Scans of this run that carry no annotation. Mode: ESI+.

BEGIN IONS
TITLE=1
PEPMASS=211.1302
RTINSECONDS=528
154.0733 100
138.1277 67
183.1482 51
98.0620 37
155.1529 23
155.0765 15
153.0647 14
114.0920 13
194.1165 12
137.0678 9
184.1531 6
127.0855 6
109.0890 5
167.1548 5
151.0835 5
END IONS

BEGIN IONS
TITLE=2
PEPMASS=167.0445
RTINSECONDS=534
151.0236 100
133.0127 62
152.0252 61
115.0039 33
130.0634 27
135.0070 23
149.0471 18
120.0449 17
106.0661 14
121.0497 11
165.0194 11
120.0769 10
131.9388 10
129.8247 9
116.9477 9
END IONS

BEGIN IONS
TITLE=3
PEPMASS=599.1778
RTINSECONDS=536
321.1305 100
301.0722 31
323.0514 29
324.0601 15
322.1328 10
279.0905 8
321.2409 7
377.0864 7
483.1612 7
341.2394 6
536.9033 6
189.0379 6
229.1224 6
259.0755 6
318.1738 6
323.1622 6
275.0995 6
476.8047 6
END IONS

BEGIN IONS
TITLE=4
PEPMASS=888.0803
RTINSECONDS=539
644.0073 100
267.1083 53
645.0276 11
268.1101 9
301.0808 6
607.6287 6
399.0270 5
527.1871 5
358.1663 5
371.9578 5
419.0180 5
401.1283 5
249.0532 5
398.8526 5
342.1063 5
389.9860 5
418.8279 4
653.1308 4
END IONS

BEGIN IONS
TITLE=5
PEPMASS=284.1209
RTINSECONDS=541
130.0648 100
170.0597 20
131.0685 16
159.0891 7
END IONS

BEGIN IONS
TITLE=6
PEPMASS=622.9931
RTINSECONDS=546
540.0067 100
477.9891 43
558.0179 35
393.9687 28
475.9919 26
455.9854 24
413.9774 17
415.9736 17
331.9516 13
541.0059 12
457.9850 10
289.9410 9
351.9608 7
373.9618 6
274.9308 5
329.9573 5
478.9893 5
290.9276 5
END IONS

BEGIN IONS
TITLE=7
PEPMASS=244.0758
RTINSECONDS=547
172.0877 100
198.0657 85
216.0758 68
199.0685 22
170.0704 18
154.0734 15
217.0837 12
200.0784 12
197.1321 11
152.1074 9
145.0753 8
116.0482 8
190.0994 7
202.1247 7
159.0345 7
171.0770 6
130.0696 6
148.8839 6
END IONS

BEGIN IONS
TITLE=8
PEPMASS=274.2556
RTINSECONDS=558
256.2618 100
230.2467 23
102.0908 20
106.0863 19
257.2631 13
212.2423 11
231.2527 5
228.9379 4
END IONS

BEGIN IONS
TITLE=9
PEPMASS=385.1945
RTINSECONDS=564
136.0657 100
195.1325 82
177.0667 81
269.9793 76
329.9550 76
273.0532 75
176.0635 73
308.9724 73
219.2276 71
307.0670 71
150.9549 70
249.0135 69
181.0813 68
226.0818 68
303.0726 68
151.0792 62
365.9266 62
193.1130 61
END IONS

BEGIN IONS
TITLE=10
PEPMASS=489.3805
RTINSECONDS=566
444.3478 100
445.3528 25
446.3488 19
161.0222 6
291.1700 6
345.9240 5
311.1523 5
444.2836 5
296.1441 5
331.2463 5
341.3101 5
210.1483 5
206.1101 5
285.0042 5
258.8127 5
272.0092 5
321.0020 5
142.9860 5
END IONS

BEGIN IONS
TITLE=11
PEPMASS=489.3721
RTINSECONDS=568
444.3501 100
445.3513 60
446.3495 17
426.3395 16
264.0347 10
426.1830 8
149.0665 8
278.9070 8
333.8092 8
276.9654 8
316.0885 8
293.0374 7
406.9664 7
313.1908 7
313.0312 7
120.0773 6
371.2969 6
173.0798 6
END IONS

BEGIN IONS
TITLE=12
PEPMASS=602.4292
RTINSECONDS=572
251.1490 100
166.0592 23
252.1486 21
478.6890 19
192.9380 18
444.3578 17
585.4299 17
178.1338 16
125.1058 16
252.0649 16
385.0180 16
371.0983 15
304.9933 15
462.3774 13
382.0052 13
453.2598 13
362.0704 13
372.7420 13
END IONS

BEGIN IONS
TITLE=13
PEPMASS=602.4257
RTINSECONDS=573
251.1458 100
252.1537 57
585.4362 30
586.4258 26
289.1902 25
281.0998 24
308.8926 23
306.9228 23
336.8467 22
106.0261 20
347.0740 19
338.8957 19
266.0309 18
393.9776 18
110.0697 18
209.1147 18
123.0623 17
553.3881 17
END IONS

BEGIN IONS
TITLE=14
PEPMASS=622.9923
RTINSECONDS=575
540.0039 100
477.9893 37
558.0162 30
475.9926 26
393.9686 22
455.9862 20
413.9743 16
331.9535 14
415.9715 13
541.0074 10
289.9440 7
351.9590 7
478.9903 5
353.9509 5
269.9355 5
559.0226 5
291.9357 5
329.9577 5
END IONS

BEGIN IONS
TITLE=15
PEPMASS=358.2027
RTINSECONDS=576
342.1992 100
343.1990 43
243.1051 28
121.0302 25
193.1340 23
294.2851 23
146.0617 17
147.1143 17
343.2390 17
155.1467 16
346.1605 16
240.9016 16
306.0470 16
314.1364 15
210.9723 15
176.9654 15
134.0643 15
102.0916 15
END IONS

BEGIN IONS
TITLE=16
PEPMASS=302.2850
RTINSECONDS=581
284.2952 100
171.9938 36
165.0721 36
210.1258 35
259.1202 34
177.0865 32
244.1365 31
255.1532 30
217.0102 29
195.9472 26
151.9867 25
300.2832 25
173.0169 24
175.0866 24
194.1501 23
250.9099 23
185.0932 23
285.8416 23
END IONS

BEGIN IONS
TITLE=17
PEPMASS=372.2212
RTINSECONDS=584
356.2105 100
357.2210 63
99.0445 14
149.0598 14
121.1062 14
105.0314 13
202.9916 12
276.9861 12
252.1531 11
190.0470 11
338.0197 11
227.0217 11
284.9211 11
311.1150 11
271.1071 11
228.9341 10
210.9858 10
340.1742 10
END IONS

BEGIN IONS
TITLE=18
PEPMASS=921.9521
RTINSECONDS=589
301.1363 100
644.0134 82
319.1935 75
118.9787 71
907.4587 65
259.8932 61
184.9792 58
541.1513 58
245.0591 57
411.1335 56
555.0161 53
365.1692 52
210.1169 50
284.0567 48
407.9228 47
397.2162 46
334.8548 45
442.9774 44
END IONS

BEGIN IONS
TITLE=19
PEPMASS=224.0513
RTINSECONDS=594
190.9982 100
209.0082 46
210.0119 44
207.0286 39
196.9796 34
139.9875 23
174.0372 21
164.1227 19
121.0331 19
191.9943 19
194.9781 18
209.0377 17
182.9571 17
216.9908 16
205.0450 15
152.1070 15
END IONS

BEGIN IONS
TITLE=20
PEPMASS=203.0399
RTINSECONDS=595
186.0483 100
185.0409 88
187.0543 31
96.0625 6
125.0047 6
154.0744 6
186.0142 6
188.0406 5
184.0243 5
132.9737 4
END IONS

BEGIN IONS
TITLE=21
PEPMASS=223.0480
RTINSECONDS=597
209.0117 100
207.0320 91
191.9984 39
208.0266 35
191.0019 34
167.9653 31
196.0472 31
171.0137 29
177.9759 27
210.0150 27
203.0358 26
206.0081 26
112.9636 25
119.0885 25
132.9572 24
193.0039 23
END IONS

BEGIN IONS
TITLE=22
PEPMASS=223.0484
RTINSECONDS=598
207.0288 100
209.0123 98
210.0139 64
155.9707 37
208.0274 34
191.0013 32
211.0169 31
119.0890 30
159.1195 30
119.0477 27
121.0690 26
165.0119 25
213.0031 25
179.0905 25
137.0995 23
165.1401 21
114.9472 20
168.0734 18
END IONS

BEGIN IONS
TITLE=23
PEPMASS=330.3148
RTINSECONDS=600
312.3189 100
151.0690 47
295.2131 44
277.0302 42
157.0633 39
139.0751 38
301.1436 37
286.3076 36
144.0796 33
232.2152 33
107.0852 33
225.0401 32
211.0961 31
268.3076 31
149.1343 29
227.0229 29
313.3262 29
247.0079 28
END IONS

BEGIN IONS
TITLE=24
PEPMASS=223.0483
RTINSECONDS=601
207.0306 100
209.0118 86
191.0018 47
210.0098 29
208.0368 27
178.0902 22
130.0640 22
109.1013 22
147.1185 21
198.9899 18
131.0590 17
163.0369 17
133.0685 17
95.0851 16
202.9676 15
END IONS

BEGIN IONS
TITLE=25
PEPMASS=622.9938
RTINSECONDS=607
540.0060 100
477.9892 45
558.0171 38
475.9939 31
393.9689 22
455.9860 22
331.9519 15
415.9739 14
541.0079 14
413.9794 13
351.9583 10
289.9415 9
457.9777 9
353.9545 8
352.9430 5
395.9651 5
373.9627 5
349.9571 5
END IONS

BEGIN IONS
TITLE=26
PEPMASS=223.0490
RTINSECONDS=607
209.0113 100
207.0312 61
190.9971 35
208.0298 16
164.9834 13
210.0128 12
191.9993 11
170.0387 9
182.0790 9
211.0118 9
209.1189 8
171.0280 7
207.0616 7
133.9628 7
196.9812 7
209.9782 6
148.9337 6
156.9986 6
END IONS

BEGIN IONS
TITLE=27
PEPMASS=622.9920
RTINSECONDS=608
540.0054 100
477.9905 51
558.0171 33
455.9871 21
393.9709 21
475.9922 17
413.9734 16
541.0087 13
331.9532 10
415.9714 10
353.9560 9
351.9590 8
457.9833 6
290.9252 5
329.9591 5
269.9384 5
559.0209 5
333.9477 5
END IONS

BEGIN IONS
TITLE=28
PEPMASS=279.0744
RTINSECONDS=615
219.0569 100
201.0464 41
220.0611 21
156.0062 15
202.0466 9
107.0905 7
187.0747 7
95.0515 7
122.9856 7
95.0852 5
175.0919 5
218.1344 5
135.1123 5
277.1361 5
186.0399 5
220.1751 5
236.1237 5
136.0833 5
END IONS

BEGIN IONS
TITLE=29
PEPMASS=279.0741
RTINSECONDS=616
219.0568 100
201.0458 79
173.0503 15
220.0619 12
202.0526 7
129.0755 5
END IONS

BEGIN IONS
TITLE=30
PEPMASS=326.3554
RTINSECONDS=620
310.3109 100
186.2237 59
195.0202 37
293.6857 26
132.1067 25
127.1128 24
208.1135 24
109.1023 24
187.2200 24
232.0620 23
192.9795 23
265.1071 23
111.0999 22
131.0881 22
224.1836 22
112.9495 21
281.2937 21
224.9978 20
END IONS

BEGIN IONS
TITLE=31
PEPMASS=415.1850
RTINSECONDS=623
119.0863 100
107.0819 21
120.0872 12
135.0802 11
129.0494 8
357.2060 7
272.1500 7
261.0641 6
136.0860 6
103.0535 6
135.1206 6
149.0576 6
379.1865 6
133.0688 6
111.0795 5
120.1100 5
381.2889 5
117.0668 5
END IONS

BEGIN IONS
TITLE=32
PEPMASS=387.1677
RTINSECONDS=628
175.0138 100
331.1295 93
231.0802 20
275.0695 20
193.0257 15
332.1314 7
176.0167 6
367.2196 6
324.3282 6
174.9701 5
232.0728 5
189.1623 5
249.0865 5
119.0484 5
385.2185 4
101.0609 4
197.0763 4
181.9624 4
END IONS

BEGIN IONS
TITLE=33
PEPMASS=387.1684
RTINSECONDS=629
175.0144 100
331.1284 61
275.0684 19
231.0732 10
249.0619 8
181.0285 8
376.3265 7
176.0198 7
199.0412 7
116.9730 6
157.0798 6
127.0419 6
252.0302 6
267.2019 6
321.2738 6
200.0359 6
385.1503 5
137.0989 5
END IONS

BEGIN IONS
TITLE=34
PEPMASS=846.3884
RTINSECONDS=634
437.1921 100
119.0854 77
415.2114 75
135.0802 37
281.1371 31
416.2148 23
120.0883 9
147.0639 5
136.0825 5
282.1402 4
438.1988 4
432.2415 4
END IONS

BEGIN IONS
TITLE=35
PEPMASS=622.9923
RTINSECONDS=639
540.0062 100
477.9886 42
558.0167 30
455.9852 29
393.9668 27
475.9928 22
331.9528 18
413.9751 17
541.0101 16
415.9708 13
457.9823 9
351.9597 8
353.9564 7
395.9656 7
289.9443 6
333.9487 6
478.9808 6
290.9298 5
END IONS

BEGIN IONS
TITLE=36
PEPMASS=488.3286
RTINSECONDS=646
137.0445 100
471.3300 42
445.3477 11
472.3418 11
444.3357 9
136.0639 9
446.3487 7
138.0449 7
335.2925 7
137.1038 6
259.1358 5
443.3362 5
137.1337 5
444.2028 5
175.0341 5
123.1202 4
165.0073 4
291.1868 4
END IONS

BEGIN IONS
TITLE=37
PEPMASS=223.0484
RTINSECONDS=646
197.0996 100
210.0100 66
209.0163 66
207.0307 53
190.9965 44
145.0628 40
194.0967 40
196.0780 36
137.0806 36
191.9978 30
END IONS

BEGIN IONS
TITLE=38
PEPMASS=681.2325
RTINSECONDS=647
622.0198 100
437.1903 71
591.2976 71
592.2765 60
291.1288 53
546.2759 47
679.4630 46
118.0842 41
146.1057 41
287.1509 39
159.0409 39
440.3773 38
475.1576 38
253.1071 37
505.0909 37
394.2958 36
625.0333 35
674.7987 34
END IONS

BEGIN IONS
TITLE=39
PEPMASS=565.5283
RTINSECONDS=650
310.3112 100
282.2770 71
283.2803 25
311.3199 22
299.3072 20
309.3257 10
327.3361 10
325.1055 8
281.2928 7
323.2534 7
518.3552 7
300.3213 7
323.2203 6
387.1809 6
157.0046 6
563.3798 6
351.1134 6
563.3290 6
END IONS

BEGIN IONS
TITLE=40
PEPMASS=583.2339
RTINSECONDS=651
558.0132 100
337.2377 60
155.1095 51
169.0468 47
177.1166 40
219.0999 38
452.3601 38
319.2220 35
417.3542 35
165.0519 34
377.1592 33
396.2880 33
326.9432 33
445.1781 33
355.1419 32
249.1875 31
330.9166 30
243.1702 30
END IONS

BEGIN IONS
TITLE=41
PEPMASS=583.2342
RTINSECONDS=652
558.0150 100
109.0957 75
125.9859 65
141.0040 65
140.0736 64
255.1881 63
281.1702 63
281.0136 61
364.4004 61
363.1522 60
316.1311 60
209.9735 57
186.9624 55
295.1707 54
305.1700 54
159.0022 54
540.9781 53
412.9743 52
END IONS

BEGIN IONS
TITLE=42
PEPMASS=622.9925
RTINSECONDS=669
540.0052 100
558.0167 36
475.9935 33
455.9879 25
477.9899 24
393.9731 24
415.9746 17
413.9738 16
331.9527 10
541.0101 10
457.9816 9
289.9422 8
274.9318 8
125.9893 8
291.9372 7
329.9619 7
287.9501 6
478.9894 6
END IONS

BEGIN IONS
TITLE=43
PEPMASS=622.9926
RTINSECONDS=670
540.0056 100
477.9899 35
558.0145 34
475.9937 24
413.9747 20
393.9716 20
455.9910 19
415.9719 14
541.0096 13
331.9553 13
351.9602 11
289.9429 9
457.9821 8
391.9730 6
353.9607 6
290.9254 6
373.9622 6
333.9457 5
END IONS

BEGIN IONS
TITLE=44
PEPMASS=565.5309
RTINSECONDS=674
282.2785 100
310.3099 97
311.3102 27
283.2812 25
299.3012 18
327.3367 16
309.3261 16
281.2999 12
328.3389 7
563.3376 5
END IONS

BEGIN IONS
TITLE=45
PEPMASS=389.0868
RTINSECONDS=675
225.0422 100
299.0590 36
226.0420 33
223.0635 26
227.0347 19
207.0317 19
283.0316 18
281.0497 13
300.0642 12
224.0617 12
301.0584 6
282.0494 6
266.9977 6
149.0428 5
209.0083 5
149.1337 5
191.0125 5
372.2725 4
END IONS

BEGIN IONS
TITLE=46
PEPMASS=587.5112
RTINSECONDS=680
558.0229 100
305.2404 62
295.1475 59
306.2509 47
287.1502 44
307.2209 36
270.3148 35
107.1220 35
273.0993 31
293.2130 29
301.1364 29
241.0045 28
321.2303 28
335.1654 28
173.0708 26
191.1149 26
471.4092 26
223.0995 25
END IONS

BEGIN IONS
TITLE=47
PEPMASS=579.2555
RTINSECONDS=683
301.1401 100
302.1496 17
212.1654 11
321.2248 11
337.2354 9
282.2838 9
238.1138 9
351.2561 8
576.4694 8
542.2884 8
259.1240 8
254.1207 8
277.0997 7
520.2539 7
148.0891 7
193.1175 7
273.1551 7
264.2521 7
END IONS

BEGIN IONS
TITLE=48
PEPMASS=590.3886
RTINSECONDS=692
587.5491 100
588.5474 91
247.2043 76
291.2316 52
133.0853 23
177.1100 20
121.0648 18
310.3108 17
163.1101 15
292.2374 15
165.0945 12
335.2529 10
149.0936 10
211.1328 9
235.1676 9
588.4790 9
135.0788 9
448.2591 8
END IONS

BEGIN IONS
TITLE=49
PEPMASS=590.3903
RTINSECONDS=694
587.5478 100
588.5517 60
133.0834 10
327.3403 7
137.0948 6
325.2143 6
351.3089 5
247.2018 5
167.0282 5
491.3793 5
248.2122 5
292.2331 5
191.1279 4
241.0727 4
333.2815 4
END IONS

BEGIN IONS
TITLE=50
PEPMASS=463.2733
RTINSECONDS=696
225.0406 100
299.0667 84
223.0615 73
227.0233 70
211.0270 52
226.0406 30
163.1118 29
377.1925 29
461.2199 27
355.0663 26
284.2968 26
280.1524 24
98.1067 22
460.3270 20
235.0563 20
418.1702 19
193.0179 19
192.9869 19
END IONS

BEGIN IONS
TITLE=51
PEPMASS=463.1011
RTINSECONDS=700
225.0416 100
299.0613 76
223.0610 39
300.0605 29
281.0511 23
301.0576 20
227.0224 19
207.0318 16
226.0428 13
285.0108 10
283.0292 9
224.0637 6
228.0152 6
282.0518 5
167.0563 5
355.0734 5
284.0377 5
211.0300 4
END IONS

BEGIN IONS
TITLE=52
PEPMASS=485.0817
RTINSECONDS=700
301.0593 100
225.0485 66
227.0371 41
299.0591 31
228.0398 26
300.0609 24
214.9873 19
226.0559 16
303.0577 15
283.0508 15
440.2234 14
357.0685 13
223.0581 12
237.1079 12
302.0592 12
450.3485 11
269.1116 11
266.0237 11
END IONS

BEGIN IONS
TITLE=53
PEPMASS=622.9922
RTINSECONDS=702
540.0063 100
477.9893 45
558.0150 39
475.9898 23
393.9672 20
415.9743 20
455.9848 18
541.0103 16
413.9755 16
331.9561 11
457.9802 11
287.9493 8
289.9425 6
478.9812 6
373.9676 6
411.9763 6
247.9354 6
351.9556 6
END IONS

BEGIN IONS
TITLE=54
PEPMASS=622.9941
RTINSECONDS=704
540.0034 100
477.9900 31
558.0185 24
393.9709 20
455.9869 20
475.9938 17
413.9735 15
415.9704 13
541.0076 10
289.9452 6
333.9506 6
329.9571 6
351.9529 5
416.9532 5
349.9665 5
331.9503 5
478.9977 4
332.9576 4
END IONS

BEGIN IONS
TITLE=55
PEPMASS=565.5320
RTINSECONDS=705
282.2792 100
310.3098 83
311.3121 24
299.3031 16
283.2835 16
309.3264 15
327.3358 13
281.2951 11
300.3123 8
563.3887 6
328.3407 5
562.4000 5
END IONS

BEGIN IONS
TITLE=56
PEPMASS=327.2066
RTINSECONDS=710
123.0417 100
109.0996 78
293.2566 64
280.1547 56
125.0558 55
266.1562 53
149.1016 52
107.0519 47
191.1792 46
235.1234 44
197.1351 44
170.1239 43
311.2155 43
174.0937 43
185.1276 43
214.7527 41
325.2104 41
266.1345 41
END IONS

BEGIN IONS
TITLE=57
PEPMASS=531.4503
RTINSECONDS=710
323.1206 100
529.3668 42
123.0765 31
218.0798 29
160.0740 26
109.1054 25
237.1965 25
125.1011 24
373.2373 23
191.0647 22
225.0191 22
356.1346 22
163.0866 22
335.2921 21
209.0777 21
307.1466 21
115.0409 20
245.1492 20
END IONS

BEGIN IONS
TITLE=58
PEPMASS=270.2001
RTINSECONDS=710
225.1593 100
207.1446 20
168.1000 13
140.1068 13
167.1161 13
226.1549 9
126.0917 8
98.0611 6
145.1026 6
208.1534 5
177.1294 5
169.0888 5
179.1169 5
122.1007 4
END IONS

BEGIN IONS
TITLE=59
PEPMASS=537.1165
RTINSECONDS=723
282.2782 100
283.2799 18
299.3055 16
355.0688 16
281.2937 15
285.0127 14
299.0592 12
225.0441 10
223.0635 10
300.3086 8
310.3089 5
254.2466 4
303.0146 4
286.0096 4
END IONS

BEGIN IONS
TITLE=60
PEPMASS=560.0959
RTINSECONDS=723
358.0679 100
301.0601 93
357.0680 72
225.0525 65
359.0598 61
300.0644 58
227.0428 58
223.0613 55
226.0503 50
224.0641 47
288.0105 47
302.0569 42
356.0663 42
285.0094 41
228.0268 39
299.0632 39
287.0164 36
284.0475 34
END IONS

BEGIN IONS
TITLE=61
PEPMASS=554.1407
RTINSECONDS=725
355.0694 100
225.0428 78
223.0635 77
299.0622 58
285.0079 55
356.0694 34
357.0683 22
300.0611 20
226.0428 16
301.0600 15
224.0631 15
303.0172 15
281.0480 14
371.0992 13
266.9968 12
373.0844 11
286.0062 9
149.0445 8
END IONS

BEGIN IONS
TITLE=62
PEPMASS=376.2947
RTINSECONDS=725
374.3092 100
255.2264 58
118.0518 48
317.2057 46
127.0785 45
240.0309 45
339.1977 43
211.1877 41
373.2338 39
157.1038 37
199.0684 37
123.1085 36
109.0989 35
175.1532 35
200.1045 35
235.1816 35
336.2458 35
125.0979 34
END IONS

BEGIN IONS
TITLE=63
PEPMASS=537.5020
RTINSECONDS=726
282.2789 100
299.3047 17
283.2830 13
281.2907 11
END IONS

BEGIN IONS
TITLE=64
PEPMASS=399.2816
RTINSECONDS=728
291.1711 100
279.1756 56
243.0697 54
95.0349 47
336.2219 40
209.0784 40
137.0938 36
179.1052 35
325.1752 35
289.2689 35
267.1110 34
123.0410 33
361.2282 32
397.1785 32
301.2760 31
225.1720 31
367.2026 30
180.0979 30
END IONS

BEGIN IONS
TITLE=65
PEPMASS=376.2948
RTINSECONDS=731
374.3018 100
295.1898 23
246.1820 19
213.0837 18
204.1093 17
189.0915 17
319.1837 17
279.1808 17
191.1134 16
161.0515 15
294.0552 15
191.0697 15
198.2252 15
249.1005 14
297.1111 14
259.1949 13
174.0914 13
280.1925 12
END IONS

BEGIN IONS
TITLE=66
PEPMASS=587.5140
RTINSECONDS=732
584.3847 100
585.4028 69
585.4924 65
558.0230 48
109.1062 40
418.2332 38
125.0603 37
584.8961 35
293.1346 35
291.1947 35
583.8984 34
209.0790 34
584.2596 34
585.4403 34
239.0813 34
111.0820 33
584.4322 33
585.3038 32
END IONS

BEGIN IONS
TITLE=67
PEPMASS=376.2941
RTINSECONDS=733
374.3001 100
143.0684 8
297.0430 7
194.0095 7
354.0729 7
251.2044 6
235.2437 6
334.2147 6
315.1495 6
374.2172 6
119.0805 5
321.2060 5
END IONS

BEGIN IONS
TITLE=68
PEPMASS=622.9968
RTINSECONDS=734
540.0043 100
477.9872 38
558.0178 27
475.9906 27
393.9688 24
455.9870 20
413.9766 14
415.9742 13
541.0095 13
331.9502 9
351.9583 9
373.9590 6
520.0043 6
353.9579 6
245.9418 5
290.9241 5
559.0128 5
285.9579 5
END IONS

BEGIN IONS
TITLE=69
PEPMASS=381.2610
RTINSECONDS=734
336.2236 100
291.1655 90
234.1136 54
180.1016 32
126.0905 32
123.0407 26
237.1099 25
379.2758 23
337.2295 21
236.1281 20
178.0937 19
279.1725 18
318.2116 17
157.1339 17
121.0550 17
263.1305 15
112.0783 14
225.1576 14
END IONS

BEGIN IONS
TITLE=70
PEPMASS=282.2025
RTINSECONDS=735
134.0957 100
211.1374 15
210.1259 14
106.0639 7
175.1503 6
211.1736 6
181.0395 5
196.1087 5
212.1387 4
235.1407 4
END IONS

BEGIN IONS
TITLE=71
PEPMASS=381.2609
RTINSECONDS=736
336.2254 100
291.1703 97
234.1104 37
279.1755 26
126.0898 20
225.1586 19
157.1320 19
379.2757 16
322.2128 13
265.1476 12
292.1703 11
236.1275 11
337.2252 11
112.0779 11
206.1262 10
223.1003 10
263.1388 10
235.1393 9
END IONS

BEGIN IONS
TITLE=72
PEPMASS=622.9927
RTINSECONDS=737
540.0073 100
477.9908 31
558.0143 24
541.0118 20
475.9955 20
393.9675 19
455.9867 15
415.9692 15
413.9770 11
351.9570 10
311.9458 10
333.9497 9
287.9438 7
323.1441 7
560.5225 6
559.5143 6
289.9378 5
331.9479 5
END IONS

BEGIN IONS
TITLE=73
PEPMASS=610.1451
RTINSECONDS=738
355.0695 100
239.0937 54
299.0597 48
356.0692 39
285.0072 35
167.0547 26
357.0674 17
300.0616 16
418.9945 15
303.0189 14
344.9736 12
281.0471 11
240.0933 11
419.9972 9
373.0784 9
415.0481 9
400.9843 9
268.9749 7
END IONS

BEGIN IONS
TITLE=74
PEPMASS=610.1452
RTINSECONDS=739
355.0696 100
239.0942 60
299.0601 45
285.0088 42
356.0665 40
167.0544 33
418.9962 24
357.0680 18
303.0172 15
415.0320 14
240.0946 12
300.0620 11
281.0517 11
266.9976 11
400.9806 11
286.0067 11
225.0424 11
301.0552 10
END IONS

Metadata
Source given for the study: Colostethus panamansis
Acquired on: maXis
Run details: setting: dorsal skin; medium: R2A broth; extract: ethyl acetate
Project: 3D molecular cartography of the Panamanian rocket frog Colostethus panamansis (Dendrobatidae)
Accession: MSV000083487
